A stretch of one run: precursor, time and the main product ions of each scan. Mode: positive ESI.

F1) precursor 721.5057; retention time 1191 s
59.060; 100 | 60.064; 12 | 135.023; 9 | 216.917; 6 | 240.962; 15 | 353.658; 5 | 397.270; 7 | 495.262; 5 | 514.327; 10 | 515.987; 7 | 553.731; 5 | 592.802; 7 | 602.521; 8 | 702.639; 6 | 719.366; 5 | 721.509; 6

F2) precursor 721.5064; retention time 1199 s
58.957; 7 | 59.061; 100 | 190.041; 10 | 200.953; 11 | 226.949; 8 | 232.110; 9 | 235.245; 5 | 254.977; 5 | 397.273; 11 | 430.325; 5 | 449.897; 8 | 451.901; 8 | 603.131; 8 | 613.869; 9 | 687.632; 6 | 721.508; 6

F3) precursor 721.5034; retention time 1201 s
59.061; 100 | 90.976; 12 | 132.986; 5 | 205.195; 8 | 226.950; 11 | 279.116; 6 | 315.017; 5 | 351.074; 5 | 390.162; 9 | 397.275; 19 | 431.107; 7 | 435.915; 5 | 464.404; 7 | 483.404; 6 | 495.269; 5 | 502.881; 9 | 579.791; 6 | 585.261; 7 | 598.269; 5 | 617.578; 6 | 633.753; 5 | 721.509; 12

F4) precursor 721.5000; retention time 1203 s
59.060; 100 | 60.065; 8 | 195.963; 7 | 212.894; 7 | 226.961; 9 | 247.201; 8 | 275.214; 13 | 296.990; 8 | 302.200; 6 | 401.114; 6 | 458.956; 7 | 549.898; 6 | 561.233; 5 | 605.799; 5 | 721.489; 5

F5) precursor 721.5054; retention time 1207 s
59.061; 100 | 60.066; 9 | 60.080; 12 | 65.914; 5 | 89.058; 11 | 193.087; 8 | 216.921; 13 | 230.937; 8 | 234.934; 8 | 243.102; 8 | 366.911; 6 | 386.281; 12 | 391.211; 6 | 435.105; 18 | 445.043; 5 | 449.980; 7 | 458.866; 5 | 473.889; 8 | 496.266; 7 | 575.432; 10 | 588.893; 8 | 607.965; 6 | 627.468; 8 | 663.438; 5 | 721.506; 8

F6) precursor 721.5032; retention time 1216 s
59.061; 100 | 60.056; 12 | 82.946; 9 | 197.080; 9 | 200.950; 7 | 207.104; 8 | 229.981; 6 | 279.220; 10 | 376.939; 9 | 380.861; 6 | 408.650; 5 | 411.273; 7 | 421.179; 6 | 434.870; 5 | 444.924; 6 | 502.871; 7 | 505.100; 7 | 535.775; 10 | 623.103; 6 | 642.656; 8 | 659.342; 8 | 687.461; 6 | 719.325; 5 | 719.650; 8 | 721.498; 12

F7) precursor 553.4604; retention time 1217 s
80.951; 7 | 91.055; 10 | 121.062; 8 | 205.050; 7 | 222.880; 9 | 259.088; 6 | 337.125; 8 | 369.242; 5 | 405.054; 4 | 435.191; 7 | 494.232; 9 | 535.344; 9 | 553.457; 100

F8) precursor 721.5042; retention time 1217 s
59.060; 100 | 104.990; 7 | 223.112; 11 | 293.137; 6 | 430.911; 6 | 451.061; 6 | 455.277; 4 | 456.061; 7 | 483.826; 6 | 501.017; 7 | 549.403; 7 | 573.824; 7 | 600.317; 11 | 654.812; 6 | 655.487; 7 | 719.533; 5

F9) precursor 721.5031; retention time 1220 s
59.061; 100 | 163.153; 9 | 227.200; 10 | 229.974; 5 | 240.964; 7 | 260.970; 5 | 284.983; 6 | 294.837; 5 | 329.005; 8 | 343.049; 8 | 410.851; 8 | 412.914; 5 | 434.906; 6 | 523.368; 7 | 540.881; 6 | 566.901; 7 | 604.309; 7 | 663.444; 5 | 663.539; 9 | 664.448; 6

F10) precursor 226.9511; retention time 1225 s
55.053; 19 | 84.091; 10 | 90.976; 100 | 91.055; 28 | 94.064; 7 | 95.050; 11 | 105.044; 8 | 111.044; 8 | 123.074; 7 | 127.074; 8 | 148.078; 9 | 168.182; 9 | 175.117; 9 | 191.110; 11

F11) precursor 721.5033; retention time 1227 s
59.060; 100 | 90.976; 8 | 95.084; 4 | 127.110; 9 | 197.016; 6 | 226.140; 5 | 249.148; 7 | 254.975; 9 | 270.998; 5 | 330.030; 8 | 354.948; 4 | 367.134; 6 | 421.932; 9 | 444.932; 5 | 451.880; 7 | 492.869; 5 | 495.250; 5 | 495.342; 5 | 514.815; 6 | 719.427; 4 | 721.501; 6

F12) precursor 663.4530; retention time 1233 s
57.069; 28 | 58.073; 13 | 59.068; 9 | 95.086; 11 | 147.141; 17 | 157.120; 9 | 158.960; 8 | 159.115; 9 | 170.079; 8 | 172.977; 7 | 191.042; 13 | 199.096; 10 | 240.965; 8 | 255.227; 7 | 307.104; 14 | 315.027; 8 | 319.113; 8 | 322.888; 8 | 327.089; 9 | 363.176; 8 | 383.138; 22 | 439.202; 92 | 440.210; 23 | 440.244; 14 | 441.209; 7 | 441.236; 12 | 495.267; 100 | 496.271; 57 | 496.382; 12 | 497.279; 10 | 498.344; 8 | 509.805; 8 | 551.329; 18 | 605.813; 9 | 607.397; 34 | 663.462; 51

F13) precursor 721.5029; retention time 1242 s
59.060; 100 | 60.060; 7 | 128.951; 6 | 133.979; 11 | 173.021; 9 | 173.145; 8 | 207.139; 13 | 213.128; 9 | 216.925; 11 | 227.001; 9 | 239.233; 10 | 240.969; 5 | 256.105; 6 | 353.747; 13 | 403.044; 6 | 447.908; 6 | 495.252; 5 | 505.024; 8 | 551.334; 5 | 552.328; 5 | 596.891; 8 | 597.790; 6 | 606.894; 5 | 721.503; 9

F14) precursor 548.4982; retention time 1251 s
57.067; 9 | 64.977; 6 | 71.084; 7 | 95.048; 9 | 107.049; 100 | 113.134; 8 | 132.985; 8 | 142.056; 13 | 147.120; 7 | 149.061; 35 | 163.108; 25 | 167.069; 9 | 198.994; 9 | 205.118; 11 | 220.175; 6 | 267.300; 11 | 298.869; 9 | 342.870; 8 | 344.863; 5 | 358.154; 6 | 419.356; 24 | 419.400; 8 | 422.111; 8 | 475.390; 7 | 475.435; 6 | 476.419; 17 | 487.046; 7

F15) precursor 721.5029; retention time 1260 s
59.060; 100 | 60.062; 7 | 90.977; 10 | 121.950; 7 | 215.038; 9 | 226.955; 9 | 226.972; 10 | 254.983; 8 | 315.187; 6 | 345.083; 5 | 362.905; 6 | 383.214; 5 | 397.275; 12 | 405.155; 10 | 412.828; 11 | 421.898; 9 | 437.192; 7 | 451.269; 8 | 458.937; 7 | 519.301; 8 | 579.273; 9 | 700.034; 6 | 719.707; 8 | 721.508; 6

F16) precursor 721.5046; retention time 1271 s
59.061; 100 | 117.056; 8 | 137.094; 7 | 140.975; 8 | 167.084; 8 | 177.011; 5 | 218.916; 9 | 227.202; 12 | 362.886; 8 | 386.989; 6 | 516.892; 5 | 584.012; 6 | 594.927; 6 | 651.958; 5 | 719.403; 4

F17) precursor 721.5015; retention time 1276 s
59.027; 7 | 59.061; 100 | 90.976; 9 | 95.086; 21 | 133.110; 11 | 153.093; 11 | 191.175; 10 | 201.039; 6 | 226.949; 10 | 231.056; 11 | 240.971; 9 | 252.138; 6 | 277.164; 8 | 282.002; 9 | 298.923; 7 | 313.013; 11 | 385.168; 8 | 434.903; 6 | 451.277; 6 | 495.214; 9 | 663.444; 8

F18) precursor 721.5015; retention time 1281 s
59.062; 100 | 60.086; 9 | 135.115; 10 | 153.093; 13 | 179.033; 9 | 191.101; 8 | 205.120; 9 | 214.978; 11 | 219.141; 8 | 232.933; 5 | 247.239; 7 | 275.960; 9 | 340.316; 9 | 393.767; 6 | 395.022; 12 | 459.378; 6 | 464.851; 7 | 471.379; 5 | 485.458; 8 | 495.258; 5 | 508.912; 7 | 551.338; 8 | 584.241; 7 | 588.500; 7 | 663.464; 7

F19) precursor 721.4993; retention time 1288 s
59.060; 100 | 60.063; 11 | 81.067; 6 | 90.976; 7 | 105.030; 8 | 120.996; 9 | 123.115; 7 | 191.178; 10 | 203.140; 6 | 299.968; 12 | 331.177; 6 | 339.149; 18 | 344.154; 12 | 440.844; 6 | 458.950; 9 | 516.880; 5 | 531.185; 9

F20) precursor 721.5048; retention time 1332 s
59.061; 100 | 60.064; 10 | 90.973; 9 | 101.060; 8 | 133.089; 4 | 139.076; 8 | 182.091; 6 | 185.909; 11 | 216.922; 4 | 231.061; 9 | 233.912; 5 | 263.134; 4 | 270.156; 8 | 296.259; 9 | 309.993; 6 | 346.021; 7 | 399.097; 6 | 444.929; 12 | 444.987; 7 | 584.858; 4 | 585.050; 4 | 585.924; 5 | 607.382; 6 | 620.073; 5 | 633.534; 7 | 653.121; 9 | 669.322; 7 | 721.510; 7

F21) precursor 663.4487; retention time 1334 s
57.072; 13 | 147.115; 5 | 150.929; 9 | 191.924; 7 | 218.916; 6 | 226.951; 8 | 240.967; 7 | 251.045; 13 | 257.892; 8 | 267.233; 8 | 289.105; 6 | 307.117; 5 | 327.074; 9 | 327.111; 5 | 353.238; 6 | 363.175; 15 | 383.144; 36 | 384.137; 9 | 412.259; 5 | 439.201; 53 | 440.207; 13 | 441.048; 5 | 441.206; 6 | 442.322; 5 | 460.946; 4 | 495.267; 100 | 496.272; 29 | 497.829; 4 | 551.325; 16 | 562.866; 9 | 607.385; 14 | 608.377; 7 | 608.416; 9 | 609.390; 7 | 663.458; 50

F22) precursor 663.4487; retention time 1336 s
89.061; 13 | 90.975; 8 | 133.098; 4 | 141.128; 8 | 147.115; 18 | 158.964; 6 | 195.120; 8 | 264.931; 7 | 279.204; 7 | 308.111; 13 | 327.081; 8 | 328.082; 7 | 349.204; 5 | 364.172; 9 | 383.138; 18 | 384.141; 5 | 409.205; 4 | 412.047; 6 | 419.257; 6 | 438.809; 6 | 439.200; 81 | 440.202; 8 | 445.436; 5 | 495.265; 100 | 495.324; 4 | 496.271; 27 | 496.346; 6 | 497.276; 9 | 498.922; 5 | 551.329; 31 | 552.336; 10 | 556.131; 5 | 607.396; 8 | 608.387; 18 | 608.805; 4 | 663.453; 42

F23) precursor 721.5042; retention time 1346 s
59.060; 100 | 59.073; 13 | 133.084; 7 | 141.055; 5 | 172.977; 5 | 185.019; 7 | 227.096; 7 | 227.198; 5 | 228.119; 6 | 329.099; 4 | 373.265; 6 | 375.136; 6 | 390.167; 6 | 398.154; 5 | 457.321; 7 | 552.330; 8 | 721.504; 20

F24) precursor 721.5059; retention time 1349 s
59.061; 100 | 60.064; 13 | 135.002; 10 | 139.095; 5 | 185.132; 8 | 219.156; 7 | 228.206; 7 | 240.967; 5 | 261.148; 8 | 312.943; 7 | 345.706; 4 | 369.066; 6 | 370.106; 5 | 391.206; 5 | 397.268; 7 | 422.873; 4 | 496.279; 6 | 515.866; 5 | 516.920; 6 | 572.939; 5 | 601.523; 4 | 721.515; 19

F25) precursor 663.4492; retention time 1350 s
57.069; 14 | 60.055; 12 | 89.061; 12 | 90.064; 6 | 90.975; 8 | 112.121; 14 | 208.120; 9 | 227.200; 10 | 249.102; 11 | 272.842; 6 | 283.970; 13 | 307.114; 16 | 317.959; 9 | 327.081; 7 | 335.849; 9 | 348.938; 10 | 363.172; 7 | 366.187; 10 | 383.142; 84 | 384.151; 8 | 439.202; 100 | 440.210; 45 | 441.207; 8 | 481.339; 7 | 495.268; 97 | 496.267; 27 | 496.309; 10 | 497.277; 21 | 528.226; 6 | 551.179; 9 | 551.332; 21 | 552.319; 6 | 606.940; 8 | 607.390; 27 | 608.402; 9 | 663.455; 58

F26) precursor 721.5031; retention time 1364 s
52.045; 11 | 59.060; 100 | 89.058; 6 | 140.084; 6 | 177.010; 5 | 193.016; 5 | 199.103; 8 | 217.086; 7 | 221.130; 8 | 227.206; 7 | 237.110; 9 | 245.159; 5 | 272.991; 8 | 311.206; 8 | 326.343; 5 | 393.203; 7 | 426.867; 5 | 450.249; 7 | 471.137; 7 | 477.184; 6 | 502.778; 7 | 508.926; 5 | 572.102; 4 | 584.908; 8 | 655.892; 5 | 656.797; 6 | 703.423; 5 | 719.346; 5 | 721.505; 19

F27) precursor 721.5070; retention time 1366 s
59.061; 100 | 147.113; 6 | 215.109; 5 | 255.225; 6 | 315.926; 4 | 319.954; 6 | 359.044; 5 | 366.904; 4 | 414.242; 7 | 433.143; 5 | 505.223; 10 | 557.284; 4 | 580.482; 6 | 685.580; 6 | 721.508; 7

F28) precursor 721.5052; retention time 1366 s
59.061; 100 | 59.082; 8 | 109.900; 11 | 158.962; 6 | 226.955; 7 | 237.034; 9 | 334.135; 6 | 406.914; 10 | 410.148; 8 | 456.267; 5 | 515.156; 5 | 546.168; 9 | 552.879; 5 | 593.997; 7 | 649.428; 5 | 664.451; 6 | 669.438; 6 | 719.485; 5 | 719.562; 6 | 721.503; 11

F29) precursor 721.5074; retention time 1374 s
59.060; 100 | 60.063; 10 | 123.076; 7 | 203.105; 7 | 207.028; 12 | 207.210; 8 | 218.985; 11 | 219.213; 8 | 231.124; 12 | 294.930; 8 | 315.987; 5 | 317.137; 8 | 387.139; 7 | 575.660; 7 | 654.526; 8 | 719.497; 5 | 721.503; 10

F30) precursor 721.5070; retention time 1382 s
59.061; 100 | 80.950; 5 | 178.008; 4 | 204.020; 6 | 226.953; 4 | 234.033; 3 | 240.969; 6 | 243.126; 9 | 253.143; 6 | 279.093; 4 | 300.204; 7 | 317.020; 4 | 399.066; 7 | 411.010; 6 | 451.907; 3 | 551.340; 4 | 583.878; 5 | 684.340; 4 | 721.504; 12

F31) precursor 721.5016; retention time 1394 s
57.069; 10 | 59.060; 100 | 60.062; 5 | 89.060; 13 | 104.992; 10 | 111.120; 9 | 162.014; 8 | 171.140; 10 | 172.981; 6 | 201.113; 10 | 241.974; 5 | 249.113; 7 | 303.122; 8 | 359.200; 7 | 397.267; 8 | 422.056; 10 | 488.875; 5 | 583.062; 10

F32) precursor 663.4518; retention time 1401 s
57.068; 9 | 91.058; 12 | 109.102; 9 | 135.002; 10 | 175.033; 10 | 251.046; 8 | 266.042; 11 | 279.160; 6 | 307.106; 5 | 328.091; 6 | 330.995; 8 | 383.143; 36 | 439.201; 74 | 440.204; 33 | 442.215; 7 | 458.214; 9 | 461.314; 5 | 495.267; 100 | 496.273; 24 | 496.395; 8 | 497.264; 10 | 499.149; 7 | 551.332; 12 | 552.315; 9 | 585.313; 6 | 607.394; 7 | 608.409; 5 | 663.452; 31

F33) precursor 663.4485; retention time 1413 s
59.060; 7 | 80.948; 4 | 148.118; 5 | 161.135; 6 | 170.985; 4 | 179.107; 4 | 263.242; 4 | 267.017; 4 | 281.076; 4 | 322.390; 4 | 325.021; 6 | 327.073; 6 | 328.093; 6 | 363.170; 5 | 383.145; 23 | 388.902; 5 | 412.182; 5 | 439.206; 44 | 440.202; 23 | 489.874; 4 | 495.265; 100 | 496.102; 5 | 496.266; 21 | 497.271; 6 | 528.012; 4 | 551.329; 13 | 552.327; 8 | 553.339; 5 | 555.333; 6 | 586.924; 5 | 607.387; 7 | 608.395; 11 | 609.403; 4 | 629.648; 6 | 643.523; 4 | 663.456; 24

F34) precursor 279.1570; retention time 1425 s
47.932; 5 | 58.074; 10 | 83.014; 10 | 89.058; 9 | 95.051; 13 | 105.041; 9 | 108.961; 11 | 109.099; 5 | 121.030; 18 | 121.092; 6 | 123.042; 8 | 128.063; 7 | 129.070; 7 | 133.014; 7 | 137.093; 7 | 141.053; 7 | 149.024; 100 | 150.025; 18 | 157.017; 6 | 171.040; 4 | 175.111; 6 | 176.057; 5 | 188.093; 8 | 194.125; 9 | 201.043; 5 | 262.247; 5

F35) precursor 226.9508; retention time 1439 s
45.036; 9 | 90.976; 100 | 91.053; 17 | 93.072; 7 | 94.964; 10 | 95.083; 7 | 112.073; 7 | 123.119; 7 | 125.058; 7 | 142.124; 7 | 151.145; 8 | 156.174; 6 | 158.963; 22 | 163.147; 5 | 168.134; 9 | 175.118; 7

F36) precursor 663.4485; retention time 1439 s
57.069; 18 | 74.079; 13 | 99.046; 9 | 107.965; 15 | 114.065; 9 | 183.122; 11 | 187.092; 10 | 206.893; 5 | 225.106; 7 | 226.951; 7 | 236.896; 10 | 251.047; 8 | 271.056; 7 | 291.155; 8 | 294.952; 5 | 327.075; 14 | 343.895; 7 | 356.799; 4 | 383.144; 12 | 384.146; 15 | 385.150; 7 | 439.201; 52 | 439.249; 6 | 440.207; 24 | 441.211; 6 | 495.264; 100 | 496.272; 34 | 497.260; 5 | 515.208; 9 | 528.973; 6 | 551.328; 31 | 552.342; 8 | 607.390; 19 | 608.402; 20 | 653.398; 7 | 663.454; 49

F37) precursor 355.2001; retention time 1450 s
59.059; 4 | 61.016; 6 | 67.915; 6 | 71.084; 6 | 78.933; 3 | 80.930; 2 | 80.946; 3 | 84.082; 10 | 86.001; 3 | 86.096; 100 | 87.044; 3 | 87.085; 2 | 87.099; 6 | 90.054; 3 | 91.053; 92 | 92.054; 4 | 99.062; 2 | 101.043; 4 | 111.116; 2 | 112.076; 4 | 113.070; 2 | 117.082; 2 | 127.056; 3 | 137.135; 2 | 160.071; 3 | 178.086; 5 | 219.924; 3 | 231.116; 3 | 247.141; 11 | 263.137; 6 | 327.091; 4 | 339.260; 2 | 353.224; 2 | 355.200; 14

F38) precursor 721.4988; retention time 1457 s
59.060; 100 | 60.085; 12 | 80.950; 8 | 90.976; 23 | 133.091; 8 | 226.950; 17 | 240.965; 12 | 280.884; 5 | 308.986; 7 | 315.979; 5 | 326.904; 9 | 331.669; 5 | 359.062; 6 | 380.927; 7 | 408.209; 8 | 415.035; 6 | 443.157; 7 | 443.197; 6 | 479.867; 7 | 495.270; 5 | 505.012; 13 | 551.329; 9 | 609.431; 10 | 670.344; 7 | 721.505; 5

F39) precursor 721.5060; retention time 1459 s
59.061; 100 | 87.045; 14 | 104.997; 9 | 123.114; 10 | 132.988; 10 | 158.964; 12 | 173.097; 10 | 178.979; 7 | 189.014; 6 | 214.965; 6 | 218.923; 12 | 226.952; 7 | 230.936; 10 | 240.961; 9 | 272.954; 8 | 274.884; 7 | 299.163; 8 | 315.058; 9 | 348.876; 6 | 352.930; 6 | 375.208; 7 | 385.099; 7 | 397.271; 5 | 439.199; 5 | 476.228; 5 | 498.887; 6 | 502.892; 9 | 503.299; 7 | 505.031; 5 | 527.156; 5 | 604.080; 6 | 606.822; 5 | 639.101; 6 | 641.239; 10 | 719.358; 9

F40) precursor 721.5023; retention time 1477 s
59.048; 14 | 59.061; 100 | 60.059; 7 | 121.102; 7 | 155.962; 6 | 165.090; 6 | 167.104; 10 | 184.001; 6 | 208.945; 7 | 224.163; 5 | 226.951; 16 | 227.207; 6 | 244.948; 5 | 306.984; 6 | 312.837; 7 | 378.806; 7 | 379.947; 6 | 395.135; 5 | 405.665; 9 | 430.912; 5 | 431.920; 6 | 453.143; 5 | 461.924; 5 | 510.958; 5 | 518.891; 5 | 645.023; 5 | 721.500; 6

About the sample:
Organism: Nepenthes x ventrata
Acquired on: Bruker Daltonics maXis series
Sample: extract: non-polar (MTBE); time: 72 h; treatment: untreated (no prey); material: pitcher tissue; method: diluted 1:10 injection, positive mode
Data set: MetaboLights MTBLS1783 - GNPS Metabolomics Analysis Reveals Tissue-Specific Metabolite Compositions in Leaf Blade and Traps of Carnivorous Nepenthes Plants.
